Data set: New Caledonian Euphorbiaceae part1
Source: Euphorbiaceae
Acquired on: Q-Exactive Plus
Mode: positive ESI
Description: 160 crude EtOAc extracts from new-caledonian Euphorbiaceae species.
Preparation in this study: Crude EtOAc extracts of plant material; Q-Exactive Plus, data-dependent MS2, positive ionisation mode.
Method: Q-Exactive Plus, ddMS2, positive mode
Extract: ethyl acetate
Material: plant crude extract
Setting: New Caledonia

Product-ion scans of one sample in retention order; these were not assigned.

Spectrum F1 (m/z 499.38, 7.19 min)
mass_to_charge = [64.0069,64.0107,67.0548,69.0705,81.0704,83.0860,93.0704,95.0859,107.0857,109.1015,119.0856,121.1014,123.1172,133.1014,135.0815,135.1174,147.1169,149.1326,159.1170,161.1331,173.1331,175.1485,185.1332,187.1481,189.1644,199.1485,481.3680,499.3763];
y = [8,8,5,6,13,5,7,19,10,16,10,11,13,8,3,10,5,6,5,6,5,5,3,5,5,5,5,100];

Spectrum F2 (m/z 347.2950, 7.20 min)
mass_to_charge = [55.0550,67.0548,69.0706,79.0548,81.0705,83.0862,93.0703,95.0860,97.0649,97.1012,105.0703,107.0859,109.1015,111.1171,119.0858,121.1014,123.1172,133.1015,135.1168,139.1117,145.1010,147.1163,149.1327,159.1169,161.1327,163.1484,175.1485,189.1646];
y = [20,21,76,21,78,23,61,95,9,8,21,79,82,21,48,100,31,47,56,22,8,43,27,20,33,18,42,20];

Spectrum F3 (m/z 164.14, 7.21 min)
mass_to_charge = [72.9377,89.9403,90.9481,99.9485,107.0858,113.9639,115.9432,131.9743,133.9536,154.9903,164.1434];
y = [24,2,10,2,4,90,2,23,2,2,100];

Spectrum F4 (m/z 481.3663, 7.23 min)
mass_to_charge = [57.0706,69.0705,71.0862,81.0704,83.0860,89.0601,93.0704,95.0858,97.1015,105.0703,107.0858,109.1017,119.0857,121.1014,123.1169,133.0861,133.1014,135.1170,145.1011,147.1166,149.1321,157.1009,159.1171,161.1325,173.1326,175.1482,199.1484,481.3669];
y = [8,21,10,26,7,75,18,31,7,18,36,35,18,31,10,22,18,20,20,20,6,17,8,9,9,11,6,100];

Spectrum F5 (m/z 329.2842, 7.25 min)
mass_to_charge = [55.0549,67.0547,69.0704,81.0704,83.0860,93.0702,95.0859,105.0700,107.0858,109.1015,119.0856,121.1013,123.1169,133.1011,135.1169,145.1017,147.1169,149.1324,159.1167,161.1320,163.1481,173.1325,175.1483,187.1479,189.1634,201.1638,203.1793,213.1637];
y = [20,23,37,71,24,55,100,35,69,72,52,97,53,40,59,33,61,29,35,42,20,33,45,29,44,27,26,22];

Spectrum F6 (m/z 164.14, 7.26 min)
mass_to_charge = [72.9377,90.9482,99.9484,107.0859,113.9640,115.9433,121.1014,131.9744,133.9537,140.9847,164.1435];
y = [20,8,2,3,74,2,2,18,2,2,100];

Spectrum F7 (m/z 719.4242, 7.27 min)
mass_to_charge = [94.0267,159.0765,163.0480,301.1768,344.2206,370.1982,441.2359,442.2384,719.4235];
y = [1,1,1,1,1,8,20,2,100];

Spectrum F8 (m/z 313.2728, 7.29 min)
mass_to_charge = [55.0548,57.0341,57.0705,67.0547,69.0704,71.0860,81.0702,83.0858,85.0651,85.1015,89.0598,90.0551,93.0701,95.0857,97.1014,103.0753,107.0855,109.1012,111.1167,121.1013,123.1166,159.1164,173.1321,218.8671,257.2458,313.2751];
y = [9,29,100,17,20,72,27,22,4,43,5,3,4,36,11,5,4,17,4,3,6,3,3,3,3,8];

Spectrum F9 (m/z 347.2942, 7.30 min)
mass_to_charge = [55.0547,67.0546,69.0704,81.0703,83.0859,93.0702,95.0858,97.1012,105.0701,107.0857,109.1013,111.1168,119.0856,121.1012,123.1165,125.0959,131.0856,133.1011,135.1162,139.1112,145.1009,147.1165,149.1322,159.1164,161.1323,163.1477,173.1322,189.1631];
y = [12,11,49,58,22,41,93,12,21,63,71,11,22,100,24,10,11,31,20,13,12,26,19,14,21,11,15,13];

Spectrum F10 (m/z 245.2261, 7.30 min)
mass_to_charge = [55.0549,57.0706,67.0547,69.0705,81.0704,83.0860,93.0703,95.0859,97.1016,105.0700,107.0858,109.1015,119.0857,121.1014,123.1170,133.1012,135.1168,137.1325,147.1168,149.1324,161.1324,163.1481,175.1481,177.1634,189.1638,190.1676,203.1795,245.2263];
y = [5,8,5,15,20,14,9,33,10,10,23,34,16,26,25,16,28,15,20,30,26,40,45,3,53,4,21,100];

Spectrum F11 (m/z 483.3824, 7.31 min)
mass_to_charge = [57.0706,63.9716,69.0706,81.0704,89.0602,93.0704,95.0860,107.0858,109.1015,113.0964,119.0858,121.1015,123.1171,125.0963,133.0862,133.1012,135.0805,135.1169,147.1167,161.0962,161.1328,187.1119,187.1471,189.1641,207.1745,225.1633,243.1743,483.3820];
y = [17,18,15,16,22,12,22,17,29,100,15,17,12,46,9,16,9,20,12,10,10,9,9,34,30,11,24,18];

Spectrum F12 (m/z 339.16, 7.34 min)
mass_to_charge = [132.9955,142.9799,144.9952,155.0160,156.9956,159.0109,167.0159,169.0318,171.0111,172.9903,173.0267,174.9900,176.9853,183.0470,184.9912,185.0104,185.0268,187.0060,189.0056,190.0092,191.0008,195.0475,201.0217,203.0009,205.0166,213.0211,227.0369,241.0535];
y = [12,10,14,15,11,21,12,17,22,31,14,12,53,9,9,8,17,40,20,14,100,9,19,14,24,15,20,11];

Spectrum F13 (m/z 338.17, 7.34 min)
mass_to_charge = [131.0001,140.9844,143.0001,153.0207,154.9999,157.0157,165.0204,167.0362,169.0156,170.9947,171.0313,174.9899,176.9851,179.0363,181.0519,183.0311,185.0107,187.0061,189.0054,190.0091,191.0006,199.0262,201.0052,203.0208,211.0261,215.0207,225.0417,239.0569];
y = [19,10,17,13,12,22,11,15,22,23,16,55,12,9,10,14,36,9,100,10,22,19,13,22,10,8,16,9];

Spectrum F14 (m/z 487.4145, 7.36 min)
mass_to_charge = [57.0706,69.0705,81.0704,83.0860,93.0702,95.0859,107.0858,109.1014,111.0806,111.1170,119.0855,121.1013,123.1170,125.0961,133.1011,135.1167,139.1115,145.1013,147.1167,149.1324,159.1168,161.1326,177.1637,187.1481,201.1635,203.1794,269.2263,451.3935];
y = [34,43,36,27,28,73,66,54,34,30,27,76,30,41,25,68,22,24,29,25,22,28,100,34,44,65,56,34];

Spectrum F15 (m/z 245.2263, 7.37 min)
mass_to_charge = [55.0549,57.0706,67.0549,69.0704,79.0546,81.0703,83.0860,91.0547,93.0703,95.0859,97.1016,105.0702,107.0857,109.1014,119.0857,121.1013,123.1169,133.1012,135.1168,137.1324,147.1167,149.1325,161.1325,163.1480,175.1481,189.1636,203.1796,245.2262];
y = [7,13,12,21,8,33,13,11,19,43,9,21,34,38,30,32,27,38,30,17,36,34,40,40,52,49,21,100];

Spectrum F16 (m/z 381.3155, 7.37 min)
mass_to_charge = [67.0549,69.0705,81.0704,93.0703,95.0859,105.0702,107.0859,109.1015,119.0858,121.1013,123.1170,133.1013,135.1169,145.1010,147.1168,149.1325,159.1168,161.1322,163.1481,173.1324,175.1479,187.1479,189.1635,201.1640,213.1632,215.1791,227.1797,381.3150];
y = [22,23,100,63,94,50,65,61,44,57,34,39,40,38,54,46,57,39,29,42,29,26,29,24,29,22,21,34];

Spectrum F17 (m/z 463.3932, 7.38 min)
mass_to_charge = [69.0704,81.0703,93.0703,95.0858,105.0700,107.0856,109.1012,119.0855,121.1011,123.1167,133.1010,135.1167,145.1011,147.1167,149.1321,157.1008,159.1167,161.1322,171.1169,173.1321,175.1482,185.1320,187.1480,189.1632,199.1483,201.1637,213.1640,227.1797];
y = [47,95,47,100,42,73,72,45,82,40,43,50,41,47,37,24,56,38,36,42,33,32,43,23,34,35,31,24];

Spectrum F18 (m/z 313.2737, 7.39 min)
mass_to_charge = [55.0549,57.0342,57.0706,58.0739,67.0548,69.0705,71.0861,81.0704,83.0860,85.1017,89.0601,93.0701,95.0859,97.1016,103.0756,107.0858,109.1015,117.0910,121.1011,123.1171,135.1167,257.2472,313.2745];
y = [10,29,100,2,12,15,71,22,19,44,5,2,37,11,5,2,19,2,2,6,2,3,10];

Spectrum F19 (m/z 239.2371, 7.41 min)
mass_to_charge = [53.0029,55.0550,57.0706,67.0548,69.0705,71.0861,81.0704,83.0860,85.0651,85.1017,89.0600,93.0703,95.0859,96.0895,97.1015,109.1014,123.1170];
y = [2,16,100,37,24,66,44,27,4,25,5,2,65,2,12,22,5];

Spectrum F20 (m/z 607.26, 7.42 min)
mass_to_charge = [64.9245,457.2424,474.2430,475.2057,476.2158,483.2185,484.2242,485.2337,487.2134,488.2184,492.2541,501.2289,502.2363,503.2451,511.2150,513.2282,519.2421,529.2238,530.2283,531.2411,539.2077,543.2402,547.2346,548.2400,561.2515,589.2449,590.2488,607.2570];
y = [7,8,33,33,9,33,19,25,70,17,11,94,50,11,10,30,20,100,18,8,24,8,46,18,23,50,9,18];

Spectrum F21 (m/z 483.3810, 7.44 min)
mass_to_charge = [57.0705,67.0548,69.0703,81.0703,83.0859,89.0600,93.0702,95.0857,105.0699,107.0857,109.1012,113.0001,119.0855,121.1011,123.1168,125.0960,133.0856,133.1008,135.0797,135.1169,137.1326,147.1163,157.1010,159.1167,175.1478,187.1476,189.1634,483.3820];
y = [4,5,14,13,6,34,14,21,9,19,21,5,11,16,11,4,11,12,4,16,4,12,4,6,4,5,5,100];

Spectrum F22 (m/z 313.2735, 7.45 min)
mass_to_charge = [55.0549,57.0342,57.0706,67.0547,69.0705,71.0861,81.0704,83.0859,85.1016,89.0599,90.0553,93.0702,95.0859,97.1016,103.0758,107.0859,109.1015,119.0861,121.1013,123.1170,133.1012,145.1011,159.1169,161.1323,173.1321,187.1481,218.8685,308.8986];
y = [12,32,100,12,18,72,27,21,45,7,7,4,41,10,6,6,14,4,5,7,4,5,4,2,4,4,4,2];

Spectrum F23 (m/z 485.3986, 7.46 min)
mass_to_charge = [57.0705,69.0704,81.0702,83.0860,93.0702,95.0858,97.0649,107.0857,109.1012,111.0806,111.1170,119.0856,121.1012,123.1169,125.0962,133.1010,135.1167,137.1322,139.1116,145.1010,147.1166,159.1165,161.1321,177.1636,187.1481,195.1743,201.1631,285.2207];
y = [29,27,22,19,21,48,15,66,43,42,15,29,78,25,23,22,32,14,21,23,20,27,26,100,18,14,26,17];

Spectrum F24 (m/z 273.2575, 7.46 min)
mass_to_charge = [57.0705,67.0548,69.0704,81.0703,83.0859,93.0702,95.0858,97.1015,105.0701,107.0857,109.1013,119.0855,121.1012,123.1169,133.1011,135.1167,137.1322,147.1167,149.1323,161.1324,163.1478,175.1479,177.1637,189.1637,191.1789,203.1793,217.1948,273.2570];
y = [16,16,53,89,28,36,100,21,21,69,98,30,73,79,24,58,24,38,94,55,54,29,32,41,16,39,45,54];

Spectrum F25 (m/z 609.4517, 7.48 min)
mass_to_charge = [55.0549,67.0548,69.0705,79.0548,81.0704,93.0704,95.0859,105.0701,107.0857,109.1014,119.0857,121.1014,131.0855,133.1012,135.1167,145.1013,147.1168,157.1013,159.1169,169.1010,171.1167,173.1319,183.1168,185.1324,195.1168,197.1325,209.1332,609.4544];
y = [40,60,45,47,100,68,98,43,58,62,51,52,37,56,36,53,42,49,48,47,55,37,46,36,32,46,35,46];

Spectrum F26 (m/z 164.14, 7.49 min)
mass_to_charge = [63.8951,72.9377,90.9480,99.9484,107.0857,113.9638,115.9432,131.9742,133.9533,135.1041,154.9897,164.1432];
y = [2,22,8,2,3,76,2,20,2,2,2,100];

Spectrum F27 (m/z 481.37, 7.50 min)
mass_to_charge = [57.0706,69.0705,81.0704,83.0862,89.0602,93.0703,95.0858,105.0701,107.0858,109.1014,113.0964,119.0856,121.1013,123.1169,125.0962,133.0859,133.1012,135.1169,137.1324,145.1009,147.1168,149.1322,159.1167,161.1324,173.1327,175.1477,187.1483,481.3658];
y = [22,39,100,21,41,73,97,35,75,84,58,48,98,43,44,22,51,49,19,26,46,34,36,35,26,28,19,55];

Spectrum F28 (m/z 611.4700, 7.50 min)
mass_to_charge = [55.0550,67.0548,69.0705,79.0547,81.0703,83.0860,91.0546,93.0703,95.0859,105.0703,107.0858,109.1014,119.0857,121.1013,131.0856,133.1013,135.1169,145.1013,147.1167,149.1321,157.1008,159.1167,161.1323,171.1167,173.1329,185.1319,187.1480,259.2059];
y = [27,71,33,38,100,28,32,66,93,40,63,44,56,62,33,57,42,45,50,27,26,43,37,32,37,29,23,30];

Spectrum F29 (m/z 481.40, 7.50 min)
mass_to_charge = [57.0705,67.0548,69.0706,81.0704,89.0601,93.0703,95.0859,105.0700,107.0857,109.1014,113.0962,119.0856,121.1013,123.1169,125.0960,133.1010,135.1170,137.1325,145.1015,147.1167,149.1325,159.1168,161.1322,163.1481,173.1324,175.1478,187.1485,201.1640];
y = [21,23,35,91,48,59,100,29,69,86,36,39,89,32,27,51,54,19,23,40,29,36,32,26,29,25,26,21];

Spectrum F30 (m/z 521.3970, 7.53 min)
mass_to_charge = [57.0706,67.0548,69.0705,79.0549,81.0704,83.0859,93.0702,95.0860,107.0856,109.1014,119.0856,121.1012,123.1170,126.1030,133.1007,135.1164,145.1015,147.1165,151.0750,159.1170,161.1324,173.1327,201.1639,230.2025,230.2230,336.0872,503.3822,521.3991];
y = [4,4,11,5,20,4,17,23,15,17,11,15,5,6,13,6,11,13,3,6,5,4,4,3,3,3,6,100];

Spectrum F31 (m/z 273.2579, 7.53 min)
mass_to_charge = [55.0548,57.0706,67.0549,69.0705,81.0704,83.0860,93.0702,95.0859,97.1018,107.0859,109.1015,119.0857,121.1013,123.1169,133.1014,135.1169,137.1326,147.1169,149.1325,161.1325,163.1481,175.1482,177.1640,189.1637,191.1793,203.1797,217.1946,273.2578];
y = [13,16,14,40,53,20,24,82,13,47,66,15,46,35,17,42,18,21,77,18,100,16,24,15,16,18,21,38];

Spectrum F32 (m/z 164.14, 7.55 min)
mass_to_charge = [72.9376,81.0703,90.9480,93.0701,99.9482,107.0857,113.9638,131.9741,133.9533,154.9899,164.1431];
y = [19,2,8,2,2,4,70,19,1,2,100];

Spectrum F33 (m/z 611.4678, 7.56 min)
mass_to_charge = [55.0550,67.0550,69.0707,79.0549,81.0705,83.0861,91.0547,93.0704,95.0860,105.0702,107.0857,109.1016,119.0859,121.1013,131.0859,133.1014,135.1168,145.1012,147.1172,157.1012,159.1169,161.1324,171.1168,173.1325,175.1482,185.1330,199.1484,611.4645];
y = [25,54,36,42,100,24,28,73,76,36,69,65,62,76,36,60,41,48,50,34,48,27,33,43,27,36,29,25];

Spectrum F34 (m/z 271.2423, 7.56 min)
mass_to_charge = [57.0707,63.9268,67.0549,69.0705,71.0862,81.0704,93.0702,95.0860,97.1016,105.0703,107.0860,109.1015,111.1171,119.0857,121.1015,123.1171,133.1014,135.1169,147.1169,149.1327,159.1169,161.1326,163.1482,175.1482,177.1640,189.1640,215.1798,271.2421];
y = [23,21,26,44,21,100,28,81,27,56,42,61,40,52,39,37,46,35,59,35,20,82,32,66,39,27,36,87];

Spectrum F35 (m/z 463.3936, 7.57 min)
mass_to_charge = [67.0549,69.0704,81.0704,93.0703,95.0859,105.0700,107.0857,109.1014,119.0858,121.1013,123.1168,131.0860,133.1013,135.1170,145.1009,147.1169,149.1325,157.1008,159.1167,161.1324,171.1167,173.1320,175.1479,185.1329,187.1480,199.1485,201.1638,213.1644];
y = [25,36,93,47,100,39,70,80,52,74,37,22,42,45,34,46,29,22,62,42,24,47,30,26,32,21,30,21];

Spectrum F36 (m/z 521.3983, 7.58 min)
mass_to_charge = [57.0705,67.0550,69.0706,79.0547,81.0705,83.0862,85.0649,91.0544,93.0703,95.0860,105.0702,107.0857,109.1016,119.0859,121.1017,126.1027,131.0859,133.1010,135.1171,145.1014,147.1165,159.1168,161.1327,171.1177,173.1322,175.1487,503.3841,521.4010];
y = [6,10,20,4,22,5,3,3,14,21,5,24,18,16,20,4,3,12,6,7,6,5,4,3,4,3,5,100];

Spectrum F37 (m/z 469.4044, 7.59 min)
mass_to_charge = [57.0706,63.9758,69.0705,81.0704,83.0860,93.0702,95.0859,105.0703,107.0858,109.1015,119.0856,121.1013,123.1166,133.1013,135.1167,137.1325,145.1010,147.1169,149.1327,159.1167,161.1325,163.1118,173.1320,187.1484,189.1638,207.1742,229.1949,247.2057];
y = [32,45,71,84,39,39,100,28,71,73,44,71,45,52,55,43,40,49,35,40,32,37,29,29,61,38,33,28];

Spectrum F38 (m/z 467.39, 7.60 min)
mass_to_charge = [57.0705,67.0549,69.0704,81.0705,83.0858,89.0603,93.0703,95.0860,97.1016,105.0703,107.0859,109.1015,119.0857,121.1015,123.1172,133.1013,135.1169,145.1013,147.1172,149.1323,159.1166,161.1317,173.1327,187.1483,189.1645,227.1800,245.1897,467.3885];
y = [25,39,44,100,32,30,50,86,23,23,64,92,38,68,46,39,56,23,31,31,34,30,20,20,31,20,29,49];

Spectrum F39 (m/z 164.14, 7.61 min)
mass_to_charge = [72.9377,90.9481,95.0495,99.9484,107.0858,113.9639,115.9432,131.9742,133.9534,154.9902,164.1433];
y = [17,7,1,2,3,63,1,17,1,1,100];

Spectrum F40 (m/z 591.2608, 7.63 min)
mass_to_charge = [81.0703,95.0859,107.0856,459.2188,472.2245,473.2352,475.2511,485.2332,487.2501,489.2275,490.2354,503.2076,503.2462,531.2395,532.2433,562.2228,563.2676,591.2603];
y = [2,2,2,2,2,4,3,3,6,2,2,3,2,90,18,3,4,100];

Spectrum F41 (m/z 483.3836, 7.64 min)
mass_to_charge = [57.0706,69.0706,81.0704,89.0602,93.0703,95.0860,105.0703,107.0857,109.1014,113.0964,119.0858,121.1012,123.1169,125.0962,133.0859,133.1010,135.1169,137.1328,147.1169,149.1324,159.1169,161.1330,175.1479,187.1475,189.1643,207.1745,225.1629,243.1742];
y = [42,37,57,53,32,74,21,52,83,72,33,54,40,100,23,43,49,23,35,21,31,22,21,20,43,31,21,40];

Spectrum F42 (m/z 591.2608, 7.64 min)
mass_to_charge = [81.0703,95.0860,109.1017,121.1014,459.2158,460.2225,472.2240,473.2331,474.2406,475.2556,477.2259,485.2344,486.2399,487.2518,488.2567,489.2265,490.2363,503.2081,503.2462,504.2481,515.2436,531.2395,532.2429,533.2486,562.2234,563.2622,564.2760,591.2604];
y = [2,2,2,2,2,2,4,5,3,3,3,2,2,6,4,3,4,3,3,2,2,83,56,7,3,3,3,100];

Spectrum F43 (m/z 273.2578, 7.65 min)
mass_to_charge = [57.0706,67.0548,69.0705,71.0862,81.0704,83.0860,93.0702,95.0859,97.1014,105.0701,107.0858,109.1014,119.0858,121.1013,123.1169,133.1014,135.1167,137.1325,147.1168,149.1325,161.1324,163.1480,175.1482,177.1635,189.1638,203.1792,217.1949,273.2574];
y = [14,14,40,11,100,20,30,94,17,21,57,79,24,57,50,18,40,22,34,52,59,42,25,26,28,33,54,43];

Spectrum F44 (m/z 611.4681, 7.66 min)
mass_to_charge = [55.0549,67.0548,69.0705,79.0547,81.0703,83.0859,93.0702,95.0858,105.0702,107.0857,109.1013,119.0856,121.1013,131.0854,133.1011,135.1167,145.1011,147.1165,157.1012,159.1167,161.1325,171.1166,173.1326,183.1164,185.1324,197.1324,199.1483,611.4691];
y = [33,71,45,44,100,33,66,98,39,57,59,51,52,50,43,31,51,35,44,50,28,46,32,31,39,28,32,35];

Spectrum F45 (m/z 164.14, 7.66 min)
mass_to_charge = [72.9377,90.9482,99.9485,107.0859,113.9640,115.9432,121.1013,131.9744,133.9537,154.9902,164.1434];
y = [17,6,1,3,65,2,1,16,1,1,100];

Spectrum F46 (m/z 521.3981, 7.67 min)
mass_to_charge = [55.0549,57.0708,67.0550,69.0706,79.0547,81.0705,83.0861,85.0652,93.0706,95.0860,97.1015,105.0705,107.0859,109.1015,119.0858,121.1012,131.0860,133.1013,135.1164,145.1012,147.1171,149.1324,159.1174,161.1322,171.1167,285.1827,503.3869,521.3994];
y = [6,8,15,5,5,33,5,4,17,27,4,5,19,17,5,17,4,5,5,6,13,4,6,9,4,6,5,100];

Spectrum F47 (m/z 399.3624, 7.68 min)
mass_to_charge = [57.0705,67.0549,69.0704,81.0703,83.0860,93.0702,95.0859,97.1016,105.0701,107.0857,109.1014,119.0857,121.1012,123.1169,133.1011,135.1167,137.1326,145.1013,147.1167,149.1325,159.1167,161.1325,163.1479,173.1321,175.1481,177.1642,189.1630,296.2934];
y = [27,19,36,77,29,52,100,23,29,79,90,36,83,49,49,62,21,25,53,51,29,47,38,28,39,20,25,22];

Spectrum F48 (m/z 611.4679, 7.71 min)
mass_to_charge = [55.0549,67.0548,69.0704,79.0548,81.0703,83.0859,93.0702,95.0858,105.0698,107.0858,109.1014,119.0856,121.1011,131.0857,133.1010,135.1169,145.1010,147.1165,157.1007,159.1167,169.1007,171.1170,173.1324,183.1167,185.1322,187.1482,197.1329,611.4704];
y = [37,81,62,40,100,48,76,94,34,66,67,54,53,51,51,41,56,31,36,57,32,42,41,31,45,36,29,31];

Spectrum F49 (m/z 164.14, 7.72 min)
mass_to_charge = [72.9377,90.9481,99.9484,107.0860,113.9639,115.9432,131.9743,154.9902,164.1434];
y = [21,8,2,2,78,2,18,2,100];

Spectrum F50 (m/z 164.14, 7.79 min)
mass_to_charge = [72.9378,90.9482,99.9485,107.0860,113.9641,115.9432,131.9745,133.9537,164.1436];
y = [24,10,2,3,92,2,21,2,100];

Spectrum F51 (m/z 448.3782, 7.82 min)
mass_to_charge = [55.0548,64.0831,64.0867,67.0549,69.0704,79.0547,81.0703,83.0860,85.0652,91.0545,93.0703,95.0859,105.0700,107.0858,109.1014,111.0808,119.0857,121.1013,123.1171,131.0854,133.1012,135.1168,145.1012,147.1170,149.1322,159.1168,161.1324,173.1325];
y = [28,14,37,42,37,32,97,16,14,17,100,95,63,95,72,13,54,60,19,16,50,41,30,31,13,30,31,17];
